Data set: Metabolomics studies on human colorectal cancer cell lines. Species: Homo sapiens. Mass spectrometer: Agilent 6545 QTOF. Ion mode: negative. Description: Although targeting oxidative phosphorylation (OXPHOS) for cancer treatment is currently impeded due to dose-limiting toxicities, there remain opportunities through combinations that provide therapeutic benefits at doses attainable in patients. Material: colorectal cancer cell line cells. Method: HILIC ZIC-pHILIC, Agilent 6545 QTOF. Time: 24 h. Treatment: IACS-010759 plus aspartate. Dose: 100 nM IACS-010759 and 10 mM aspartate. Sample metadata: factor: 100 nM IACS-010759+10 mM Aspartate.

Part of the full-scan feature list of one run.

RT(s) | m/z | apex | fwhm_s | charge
220 | 417.094 | 1.2e4 | 7 | 1
223 | 269.139 | 9.8e3 | 25 | -
229 | 157.123 | 9.3e3 | 20 | -
231 | 209.094 | 1.5e4 | 18 | 1
244 | 478.293 | 1.0e4 | 37 | -
247 | 242.175 | 8.9e4 | 22 | 1
247 | 242.193 | 4.3e4 | 22 | 1
250 | 293.196 | 1.8e4 | 18 | -
258 | 228.178 | 1.2e4 | 16 | 1
259 | 228.160 | 2.4e4 | 17 | -
259 | 981.995 | 8.3e5 | 707 | -
260 | 235.170 | 2.2e4 | 14 | 1
260 | 235.189 | 1.0e4 | 15 | 1
261 | 297.170 | 1.7e5 | 14 | 1
261 | 297.191 | 8.2e4 | 14 | 1
261 | 341.159 | 5.1e4 | 15 | 1
261 | 341.180 | 2.6e4 | 14 | 1
268 | 417.096 | 1.3e4 | 9 | -
270 | 303.144 | 1.9e4 | 7 | 1
270 | 214.144 | 1.6e4 | 6 | -
270 | 236.111 | 9.7e3 | 7 | -
270 | 303.164 | 9.4e3 | 7 | -
271 | 237.124 | 6.4e4 | 14 | 1
271 | 241.144 | 3.7e4 | 6 | 1
271 | 202.108 | 3.4e4 | 4 | 1
271 | 237.143 | 3.2e4 | 5 | 1
271 | 236.094 | 1.9e4 | 5 | 1
271 | 241.162 | 1.7e4 | 6 | -
271 | 202.126 | 1.7e4 | 4 | -
271 | 289.129 | 1.1e4 | 5 | 1
272 | 61.989 | 2.0e4 | 137 | -
272 | 211.097 | 1.1e4 | 6 | -
272 | 61.999 | 1.1e4 | 133 | -
278 | 417.096 | 1.0e4 | 5 | -
286 | 120.040 | 1.1e4 | 787 | -
288 | 119.036 | 1.6e5 | 1597 | -
288 | 116.907 | 1.3e5 | 108 | -
288 | 119.050 | 7.7e4 | 1597 | -
291 | 116.921 | 6.8e4 | 105 | -
291 | 118.904 | 1.3e5 | 106 | 1
291 | 118.918 | 6.7e4 | 106 | -
301 | 417.096 | 1.1e4 | 9 | -
303 | 120.901 | 4.6e4 | 104 | -
322 | 196.028 | 2.3e4 | 5 | 1
322 | 196.045 | 1.1e4 | 6 | -
328 | 417.095 | 1.2e4 | 5 | -
329 | 190.054 | 1.1e4 | 30 | -
341 | 252.015 | 1.2e4 | 74 | -
356 | 417.095 | 1.3e4 | 4 | -
385 | 417.095 | 1.3e4 | 22 | -
393 | 435.084 | 1.6e4 | 101 | -
405 | 996.011 | 4.4e4 | 68 | -
406 | 255.233 | 1.0e4 | 68 | -
407 | 997.014 | 1.0e4 | 68 | -
408 | 283.264 | 1.2e4 | 64 | -
410 | 135.971 | 1.1e4 | 39 | -
424 | 249.995 | 1.7e5 | 408 | -
424 | 352.076 | 1.6e4 | 71 | -
424 | 311.168 | 1.5e4 | 68 | -
425 | 1170.977 | 1.5e4 | 71 | 1
426 | 248.974 | 1.1e7 | 682 | 1
426 | 417.095 | 1.4e4 | 23 | 1
427 | 198.954 | 1.0e4 | 11 | -
427 | 325.184 | 1.4e4 | 72 | -
427 | 471.942 | 1.3e4 | 52 | -
428 | 1169.975 | 6.6e4 | 71 | -
429 | 337.905 | 9.0e4 | 14 | 1
429 | 560.874 | 5.2e4 | 15 | 1
429 | 337.925 | 4.5e4 | 13 | -
429 | 339.924 | 1.9e4 | 12 | -
430 | 237.124 | 1.4e5 | 4 | 1
430 | 353.071 | 9.6e4 | 5 | 1
430 | 237.143 | 6.4e4 | 5 | 1
430 | 227.129 | 1.1e4 | 4 | -
431 | 353.049 | 1.9e5 | 5 | 1
431 | 297.171 | 3.6e4 | 4 | 1
431 | 61.989 | 2.7e4 | 7 | -
431 | 188.093 | 2.3e4 | 3 | -
431 | 371.059 | 1.9e4 | 5 | 1
431 | 297.191 | 1.8e4 | 3 | -
431 | 303.145 | 1.7e4 | 4 | -
431 | 121.030 | 1.7e4 | 3 | -
431 | 341.160 | 1.3e4 | 4 | 1
431 | 289.129 | 1.2e4 | 4 | 1
431 | 1030.352 | 1.2e4 | 5 | 1
431 | 127.040 | 1.1e4 | 4 | -
431 | 220.065 | 1.1e4 | 3 | -
431 | 303.166 | 1.0e4 | 3 | -
431 | 121.042 | 9.5e3 | 4 | -
431 | 371.081 | 9.3e3 | 6 | 1
431 | 190.054 | 1.3e5 | 4 | 1
431 | 176.038 | 9.9e4 | 4 | 1
431 | 190.071 | 5.9e4 | 4 | 1
431 | 176.054 | 4.6e4 | 4 | -
431 | 134.047 | 4.0e4 | 4 | 1
431 | 186.113 | 2.6e4 | 4 | 1
431 | 134.062 | 2.0e4 | 4 | -
431 | 173.046 | 2.0e4 | 4 | -
431 | 178.051 | 1.7e4 | 4 | -
431 | 61.998 | 1.4e4 | 7 | -
431 | 186.130 | 1.4e4 | 4 | -
431 | 129.055 | 1.2e4 | 4 | -
431 | 174.023 | 1.1e4 | 4 | -
431 | 173.062 | 9.2e3 | 4 | -
431 | 124.992 | 9.1e3 | 3 | -
432 | 128.036 | 1.4e4 | 6 | -
462 | 133.991 | 1.0e4 | 22 | -
504 | 417.095 | 1.4e4 | 18 | -
518 | 187.078 | 9.1e3 | 16 | -
520 | 187.061 | 1.9e4 | 32 | -
523 | 252.015 | 1.3e4 | 212 | -
524 | 417.096 | 1.4e4 | 12 | 1
535 | 417.096 | 1.5e4 | 16 | -
537 | 435.084 | 2.4e4 | 216 | -
547 | 435.105 | 1.1e4 | 7 | -
556 | 352.076 | 1.9e4 | 248 | -
556 | 352.098 | 9.6e3 | 7 | -
558 | 146.082 | 9.9e3 | 30 | -
559 | 219.107 | 2.4e4 | 30 | -
560 | 281.099 | 2.0e4 | 31 | 1
560 | 437.213 | 1.9e4 | 24 | 1
560 | 437.237 | 9.3e3 | 19 | -
562 | 218.103 | 2.3e5 | 33 | -
562 | 218.120 | 1.2e5 | 31 | -
562 | 61.989 | 2.6e4 | 85 | -
562 | 322.077 | 2.0e4 | 32 | 1
562 | 322.098 | 1.1e4 | 24 | -
562 | 281.119 | 9.2e3 | 33 | -
563 | 128.021 | 1.9e4 | 229 | -
564 | 86.000 | 1.6e4 | 663 | -
564 | 219.125 | 1.3e4 | 32 | 1
575 | 417.096 | 1.3e4 | 23 | -
581 | 164.002 | 1.4e4 | 32 | -
582 | 435.107 | 1.1e4 | 7 | 1
583 | 82.954 | 1.5e4 | 16 | -
592 | 130.051 | 1.5e4 | 30 | -
599 | 166.018 | 1.3e5 | 30 | -
599 | 166.034 | 6.8e4 | 28 | -
603 | 417.096 | 1.3e4 | 7 | -
604 | 435.106 | 1.1e4 | 4 | -
606 | 190.072 | 2.1e4 | 30 | -
610 | 181.051 | 1.7e4 | 27 | -
612 | 190.088 | 1.0e4 | 30 | -
619 | 435.107 | 1.0e4 | 9 | 1
621 | 196.028 | 1.5e4 | 27 | -
638 | 435.107 | 9.2e3 | 9 | 1
644 | 160.076 | 1.7e4 | 28 | -
645 | 160.061 | 3.3e4 | 27 | 1
646 | 417.096 | 1.3e4 | 9 | -
655 | 115.021 | 1.8e4 | 24 | -
655 | 417.095 | 1.1e4 | 5 | 1
656 | 115.034 | 9.3e3 | 22 | -
657 | 270.976 | 1.3e4 | 29 | -
658 | 187.042 | 1.9e5 | 22 | -
658 | 89.036 | 7.8e4 | 27 | -
658 | 186.045 | 5.0e4 | 22 | -
658 | 186.062 | 2.4e4 | 22 | -
658 | 351.132 | 1.0e4 | 20 | -
658 | 89.025 | 1.6e5 | 27 | -
660 | 164.072 | 1.4e5 | 24 | 1
660 | 187.058 | 1.1e5 | 22 | 1
661 | 164.087 | 6.3e4 | 24 | 1
661 | 188.046 | 1.5e4 | 22 | -
665 | 221.012 | 9.2e3 | 20 | -
667 | 146.061 | 1.7e4 | 23 | -
667 | 146.045 | 3.9e4 | 24 | -
669 | 417.095 | 1.2e4 | 18 | -
684 | 61.999 | 1.5e4 | 291 | -
688 | 417.095 | 1.1e4 | 16 | -
703 | 217.083 | 6.5e4 | 22 | 1
703 | 217.101 | 3.1e4 | 22 | 1
708 | 130.100 | 5.9e4 | 24 | 1
711 | 130.087 | 1.2e5 | 24 | 1
711 | 136.107 | 3.2e4 | 24 | -
711 | 136.121 | 1.6e4 | 23 | -
713 | 279.078 | 1.1e4 | 22 | -
714 | 128.035 | 1.0e6 | 22 | 1
714 | 128.049 | 3.9e5 | 26 | 1
715 | 279.059 | 2.2e4 | 22 | -
720 | 155.010 | 1.3e4 | 28 | -
721 | 111.020 | 1.3e4 | 30 | -
723 | 302.020 | 1.3e4 | 29 | -
723 | 301.999 | 2.9e4 | 28 | 1
726 | 131.010 | 9.8e3 | 22 | -
729 | 126.905 | 1.5e4 | 383 | -
738 | 187.089 | 1.1e4 | 20 | -
742 | 187.072 | 2.1e4 | 20 | 1
745 | 192.033 | 2.5e4 | 22 | -
746 | 192.050 | 1.2e4 | 20 | -
746 | 131.091 | 9.5e3 | 23 | -
748 | 130.100 | 6.0e4 | 24 | 1
748 | 130.087 | 1.3e5 | 24 | -
750 | 116.048 | 2.2e4 | 22 | 1
750 | 146.045 | 7.3e5 | 18 | 1
750 | 84.046 | 1.8e4 | 21 | -
750 | 72.046 | 1.1e4 | 21 | -
751 | 74.035 | 1.6e4 | 22 | -
752 | 146.061 | 2.8e5 | 23 | 1
752 | 116.035 | 4.4e4 | 22 | -
752 | 104.035 | 1.1e4 | 22 | -
